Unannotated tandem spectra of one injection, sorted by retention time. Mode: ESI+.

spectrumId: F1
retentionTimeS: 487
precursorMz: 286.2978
101.0491 : 42%
124.1171 : 41%
126.1339 : 38%
140.1172 : 36%
144.0981 : 42%
189.1297 : 42%
219.1905 : 41%
220.9386 : 62%
240.2750 : 38%
243.2262 : 50%
267.1651 : 53%
267.2693 : 36%
284.2896 : 72%
284.3292 : 100%

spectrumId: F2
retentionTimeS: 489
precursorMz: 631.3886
123.0796 : 68%
226.9507 : 66%
353.1119 : 70%
362.9281 : 85%
374.1958 : 73%
409.0308 : 76%
411.1869 : 66%
424.8945 : 60%
469.3658 : 100%
470.3822 : 66%
486.5575 : 60%
543.7733 : 61%
623.2226 : 67%
629.4762 : 63%

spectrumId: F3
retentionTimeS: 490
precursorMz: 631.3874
105.0764 : 21%
186.1368 : 18%
203.0525 : 100%
298.9364 : 19%
349.1591 : 24%
411.3611 : 44%
412.3640 : 23%
430.9062 : 20%
542.4191 : 18%
607.8481 : 18%
611.5695 : 27%
613.4099 : 44%
614.4098 : 53%
615.4075 : 19%

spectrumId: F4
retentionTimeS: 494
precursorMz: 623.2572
460.2229 : 32%
477.2289 : 41%
503.2502 : 55%
515.2445 : 44%
531.2383 : 98%
532.2411 : 48%
533.2490 : 41%
550.2590 : 67%
551.2605 : 100%
552.2599 : 33%
559.2341 : 61%
560.2400 : 43%
605.2719 : 82%
606.2805 : 43%

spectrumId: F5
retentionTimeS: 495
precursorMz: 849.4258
163.1125 : 97%
218.9109 : 84%
229.0213 : 77%
232.9744 : 77%
238.1238 : 88%
243.9415 : 81%
310.8476 : 95%
359.1545 : 82%
569.7101 : 79%
620.3890 : 90%
754.7599 : 84%
755.3450 : 100%
772.2459 : 93%
774.3156 : 84%

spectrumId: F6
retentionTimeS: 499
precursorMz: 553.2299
103.0555 : 46%
119.0811 : 50%
272.1192 : 44%
303.1902 : 52%
311.1071 : 47%
338.1399 : 44%
371.9265 : 44%
405.8171 : 50%
417.8919 : 44%
419.1763 : 100%
495.3451 : 57%
518.8801 : 51%
534.3014 : 44%
551.3586 : 64%

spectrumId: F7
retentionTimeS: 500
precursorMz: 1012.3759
227.9565 : 55%
271.9783 : 47%
276.0929 : 73%
362.9169 : 49%
560.9047 : 48%
877.7966 : 48%
911.3744 : 60%
956.3220 : 58%
980.4122 : 53%
981.7579 : 52%
994.4161 : 53%
995.4101 : 100%
1009.6139 : 66%
1009.6954 : 48%

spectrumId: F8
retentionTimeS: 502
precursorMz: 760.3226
214.1610 : 77%
277.1916 : 80%
411.2230 : 67%
445.7783 : 71%
502.6534 : 76%
576.2168 : 72%
617.2205 : 88%
649.2510 : 72%
674.4666 : 73%
717.3406 : 79%
738.8363 : 68%
757.4243 : 92%
757.4803 : 100%
758.5010 : 69%

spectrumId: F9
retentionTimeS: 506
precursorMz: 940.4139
158.9608 : 42%
281.1286 : 40%
344.1756 : 39%
377.1688 : 100%
553.2391 : 60%
648.3290 : 39%
770.2873 : 39%
771.2990 : 56%
808.3450 : 85%
810.3439 : 46%
890.4205 : 63%
891.4347 : 40%
922.4540 : 59%
923.4582 : 55%

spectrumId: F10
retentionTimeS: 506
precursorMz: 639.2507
451.2136 : 49%
452.2167 : 40%
465.2314 : 27%
466.2412 : 32%
493.2545 : 45%
503.2404 : 26%
521.2496 : 43%
538.2572 : 100%
539.2644 : 35%
547.2411 : 38%
548.2390 : 25%
565.2419 : 77%
566.2515 : 37%
621.2722 : 30%

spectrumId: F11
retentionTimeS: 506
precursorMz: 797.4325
190.0643 : 14%
205.0970 : 10%
256.9728 : 13%
304.1684 : 11%
411.9137 : 12%
460.3026 : 10%
602.5070 : 10%
717.3740 : 10%
761.4933 : 100%
762.4957 : 32%
762.6425 : 12%
763.4839 : 44%
764.4883 : 16%
778.3969 : 12%

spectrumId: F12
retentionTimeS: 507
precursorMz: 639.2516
451.2127 : 47%
452.2193 : 37%
465.2266 : 37%
466.2368 : 40%
493.2623 : 37%
494.2666 : 34%
503.2437 : 33%
521.2556 : 28%
523.2380 : 35%
537.2462 : 34%
538.2567 : 100%
539.2638 : 32%
565.2452 : 64%
566.2484 : 27%

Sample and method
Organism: Cyanobacteria
Instrument: maXis
Preparation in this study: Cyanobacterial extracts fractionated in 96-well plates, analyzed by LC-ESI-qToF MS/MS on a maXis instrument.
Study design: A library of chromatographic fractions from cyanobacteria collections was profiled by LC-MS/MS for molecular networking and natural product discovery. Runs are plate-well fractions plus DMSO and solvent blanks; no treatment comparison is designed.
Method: LC-ESI-qToF MS/MS, maXis
Title: Cyanobacteria
